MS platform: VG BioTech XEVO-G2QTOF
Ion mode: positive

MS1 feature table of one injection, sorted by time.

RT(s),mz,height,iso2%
129,129.055,3.2e2,-
129,311.134,2.3e2,-
129,467.042,2.2e2,-
129,603.223,2.1e2,-
129,127.571,2.0e2,-
129,357.113,1.8e2,-
129,197.043,1.6e2,-
129,325.087,1.5e2,-
129,179.035,1.3e2,-
130,225.087,4.9e2,-
130,371.094,3.8e2,-
130,458.150,3.8e2,-
130,353.082,3.8e2,-
130,337.091,3.6e2,-
130,798.136,2.9e2,-
130,370.149,2.9e2,-
130,353.094,2.7e2,-
130,354.094,2.4e2,-
130,113.056,1.5e2,-
132,414.189,3.9e2,-
132,467.061,2.7e2,-
132,488.175,2.6e2,-
132,307.132,1.6e2,-
132,168.062,1.4e2,-
133,164.582,5.2e2,-
133,156.102,2.8e2,-
133,72.081,1.9e2,-
134,115.087,3.1e2,-
134,401.141,2.4e2,-
134,327.116,1.8e2,-
134,256.157,1.5e2,-
134,177.056,1.4e2,-
134,125.568,1.3e2,-
135,138.053,3.5e2,-
135,373.130,2.0e2,-
135,157.050,5.6e2,-
135,167.072,4.1e2,-
135,135.045,3.0e2,-
135,527.159,1.3e2,-
135,319.086,1.2e2,-
136,458.159,2.7e2,-
136,327.108,2.1e2,-
136,338.123,1.2e2,-
137,121.064,4.9e2,-
137,131.049,4.0e2,-
137,428.206,2.4e2,-
137,203.082,1.6e2,-
137,345.133,1.2e2,-
137,113.962,1.2e2,-
137,678.210,1.1e2,-
137,171.989,1.1e2,-
139,137.060,4.5e2,-
139,165.053,4.4e2,-
139,175.090,1.8e2,-
139,341.126,1.8e2,-
139,186.954,1.6e2,-
140,619.247,6.1e2,-
140,227.102,5.6e2,-
140,339.156,4.3e2,-
140,305.066,4.3e2,-
140,141.958,3.3e2,-
140,323.081,3.2e2,-
140,305.081,2.9e2,-
140,195.578,2.6e2,-
140,232.578,1.8e2,-
140,111.019,1.8e2,-
140,199.064,1.7e2,-
140,337.103,1.6e2,-
140,514.107,1.6e2,-
140,303.100,1.2e2,-
140,154.991,1.2e2,-
141,603.218,4.3e2,-
141,603.208,4.0e2,-
141,182.080,4.0e2,-
141,195.065,3.6e2,-
141,410.144,2.7e2,-
141,145.061,2.6e2,-
142,320.169,3.0e2,-
142,409.151,2.4e2,-
142,89.507,1.3e2,-
142,322.146,1.1e2,-
144,554.190,3.5e2,-
144,169.049,2.6e2,-
145,89.106,2.8e2,-
145,115.087,2.2e2,-
145,111.041,1.8e2,-
147,155.035,3.2e2,-
147,126.073,2.3e2,-
147,157.047,2.0e2,-
148,658.150,5.9e2,-
148,203.139,4.7e2,-
148,158.081,4.5e2,-
148,130.051,2.6e2,-
148,182.984,2.5e2,-
148,477.177,1.6e2,-
148,113.059,1.1e2,-
149,193.071,5.4e2,-
149,167.070,4.2e2,-
149,365.117,4.2e2,-
149,427.159,2.6e2,-
